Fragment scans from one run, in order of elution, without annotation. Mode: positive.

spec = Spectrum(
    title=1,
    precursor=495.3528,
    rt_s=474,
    mz_array=[87.0453,89.0598,131.0687,133.0840,177.1104,221.1386,267.2646,311.2940,312.2977,493.2263],
    intensity_array=[67,256,27,216,145,66,36,999,302,35]
)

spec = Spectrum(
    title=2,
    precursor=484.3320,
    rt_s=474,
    mz_array=[89.0556,97.1050,109.0993,120.1106,155.1041,175.1347,177.1100,311.2940,321.2224,481.3514],
    intensity_array=[62,62,85,54,52,55,78,999,55,135]
)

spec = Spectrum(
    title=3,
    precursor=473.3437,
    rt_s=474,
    mz_array=[80.0544,89.0586,117.0894,177.1100,221.1351,227.2014,311.2935,312.2997,470.3463,471.3303],
    intensity_array=[85,233,93,77,56,217,999,231,56,126]
)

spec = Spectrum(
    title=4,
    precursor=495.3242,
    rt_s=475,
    mz_array=[89.0607,90.0623,123.1162,133.0884,177.1120,221.1391,311.2956,312.2986,313.3035,495.3232],
    intensity_array=[207,42,42,146,55,50,999,260,58,707]
)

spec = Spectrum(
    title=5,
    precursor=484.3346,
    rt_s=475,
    mz_array=[81.0317,85.1034,133.0860,177.1193,311.2956,312.3042,433.8077,464.3950,481.3486,482.3516],
    intensity_array=[86,86,201,77,999,91,74,89,180,139]
)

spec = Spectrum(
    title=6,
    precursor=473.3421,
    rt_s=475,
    mz_array=[89.0607,117.0905,133.0852,177.1122,227.1992,265.1688,311.2944,312.2634,312.2996,471.3357],
    intensity_array=[303,86,267,128,134,72,999,86,271,245]
)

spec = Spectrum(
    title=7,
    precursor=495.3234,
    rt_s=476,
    mz_array=[89.0607,90.0657,133.0838,173.1531,177.1149,221.1396,311.2961,312.2972,493.3404,495.3247],
    intensity_array=[189,74,227,72,124,76,999,260,91,786]
)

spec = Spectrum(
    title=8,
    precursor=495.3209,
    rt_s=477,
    mz_array=[89.0597,133.0868,143.0949,155.1025,171.1351,177.1116,283.7981,311.2917,312.2977,495.3241],
    intensity_array=[179,288,40,54,51,195,41,837,117,999]
)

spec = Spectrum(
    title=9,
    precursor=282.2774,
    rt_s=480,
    mz_array=[83.0841,115.1113,124.1120,212.8345,221.0505,246.2267,257.9274,265.2733,279.2487,282.2767],
    intensity_array=[110,88,97,84,97,107,123,172,130,999]
)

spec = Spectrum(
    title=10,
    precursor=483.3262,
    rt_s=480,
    mz_array=[89.0589,125.0992,155.0990,199.1547,233.1797,243.1704,311.2932,448.2014,481.3708,483.3287],
    intensity_array=[165,110,103,103,121,121,344,138,158,999]
)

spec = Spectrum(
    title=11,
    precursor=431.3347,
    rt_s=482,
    mz_array=[109.1035,138.0543,151.0764,165.0894,166.0475,191.1083,311.2946,312.2948,415.3585,429.3351],
    intensity_array=[86,156,319,65,388,73,999,146,77,60]
)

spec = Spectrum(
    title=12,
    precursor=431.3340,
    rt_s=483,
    mz_array=[137.0969,151.0738,165.0914,166.0496,166.0933,311.2555,311.2939,312.2979,365.7170,429.3722],
    intensity_array=[48,136,999,252,154,34,807,128,44,51]
)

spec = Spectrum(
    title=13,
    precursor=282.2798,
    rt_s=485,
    mz_array=[81.0715,83.0859,111.1172,167.1171,194.1886,207.2086,235.2406,264.2695,282.2839],
    intensity_array=[155,102,183,84,109,87,53,127,999]
)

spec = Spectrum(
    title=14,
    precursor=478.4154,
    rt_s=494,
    mz_array=[283.2722,311.2950,312.2973,461.3854,462.3926],
    intensity_array=[25,999,204,64,23]
)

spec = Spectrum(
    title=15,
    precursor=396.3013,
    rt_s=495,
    mz_array=[123.0314,137.0586,177.0912,189.0917,190.0996,204.1181,245.1520,394.2808,394.3289,396.3016],
    intensity_array=[120,261,489,169,136,161,210,128,261,999]
)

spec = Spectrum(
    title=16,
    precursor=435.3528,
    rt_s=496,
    mz_array=[98.9836,150.0569,194.0734,257.2433,267.1699,311.2943,312.2965,313.3070,360.9983,417.3670],
    intensity_array=[999,44,45,57,58,855,264,113,58,97]
)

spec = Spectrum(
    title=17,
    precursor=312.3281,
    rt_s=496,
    mz_array=[81.0714,83.0862,85.1010,109.0930,140.1154,148.8233,270.2775,272.2850,310.3097,312.3263],
    intensity_array=[58,44,22,15,13,18,52,33,62,999]
)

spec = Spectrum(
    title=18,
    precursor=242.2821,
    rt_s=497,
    mz_array=[85.1022,242.2851],
    intensity_array=[115,999]
)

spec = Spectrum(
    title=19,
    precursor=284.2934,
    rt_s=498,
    mz_array=[83.0854,98.1022,180.1505,197.1605,211.1445,237.2021,252.2754,265.0604,266.2677,284.2964],
    intensity_array=[65,42,79,33,32,30,44,35,38,999]
)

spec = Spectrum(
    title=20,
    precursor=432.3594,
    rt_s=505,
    mz_array=[98.9844,109.1012,151.0766,152.0830,164.0827,189.0906,191.1071,192.1120,414.3553,432.3602],
    intensity_array=[199,81,140,77,249,117,866,201,70,999]
)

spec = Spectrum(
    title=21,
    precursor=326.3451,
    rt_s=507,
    mz_array=[84.0813,117.0889,174.9927,266.2778,284.2955,285.2978,324.3263,326.3416],
    intensity_array=[47,22,20,34,999,185,22,315]
)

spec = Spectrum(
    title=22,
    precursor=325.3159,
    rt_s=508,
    mz_array=[266.2778,284.2950,285.3003],
    intensity_array=[25,999,203]
)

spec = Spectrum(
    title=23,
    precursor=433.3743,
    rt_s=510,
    mz_array=[98.9839,123.1129,151.0775,152.0852,164.0838,189.0927,191.1070,192.1102,415.3544,431.3495],
    intensity_array=[557,68,138,127,250,108,999,164,67,275]
)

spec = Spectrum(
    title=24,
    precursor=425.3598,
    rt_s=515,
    mz_array=[86.0979,159.1227,161.1337,163.1470,165.0861,197.1316,300.2422,311.3017,406.3797,425.3609],
    intensity_array=[82,105,82,87,64,59,69,94,58,999]
)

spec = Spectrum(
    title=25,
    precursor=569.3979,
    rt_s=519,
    mz_array=[135.1147,161.1360,199.1312,227.1972,309.2776,311.2897,566.3817,566.8737,567.3818,569.4020],
    intensity_array=[32,30,49,91,78,35,121,121,31,999]
)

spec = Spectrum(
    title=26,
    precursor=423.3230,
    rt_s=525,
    mz_array=[81.0705,95.0849,123.1144,137.1341,149.1309,165.0903,189.1631,205.1217,421.3574,423.3285],
    intensity_array=[357,188,98,163,119,999,122,202,192,221]
)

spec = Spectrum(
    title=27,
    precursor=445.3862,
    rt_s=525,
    mz_array=[135.1175,139.0822,165.0908,181.0177,205.1219,247.1623,339.3247,340.3249,399.2389,428.3683],
    intensity_array=[107,98,336,119,318,98,999,158,142,167]
)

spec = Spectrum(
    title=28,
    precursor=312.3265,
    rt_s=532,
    mz_array=[81.0729,83.0500,87.0811,107.0887,123.1182,124.0741,149.0621,247.2413,270.2854,312.3290],
    intensity_array=[53,53,59,80,60,66,60,101,78,999]
)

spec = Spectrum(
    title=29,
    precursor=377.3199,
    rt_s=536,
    mz_array=[79.0552,83.0869,89.0676,123.1186,149.1341,160.1265,183.1169,251.1827,253.1972,377.3228],
    intensity_array=[89,160,120,108,89,108,210,108,99,999]
)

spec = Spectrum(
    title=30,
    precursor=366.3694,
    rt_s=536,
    mz_array=[84.0927,103.0871,104.0639,112.0760,122.0703,141.0669,152.1517,185.1382,199.1486,211.1475],
    intensity_array=[805,750,750,916,833,805,999,666,611,999]
)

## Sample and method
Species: Homo sapiens
MS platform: maXis impact HD
This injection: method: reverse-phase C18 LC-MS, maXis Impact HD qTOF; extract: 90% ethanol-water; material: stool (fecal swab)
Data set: American Gut Phase 1 - Metabolomics
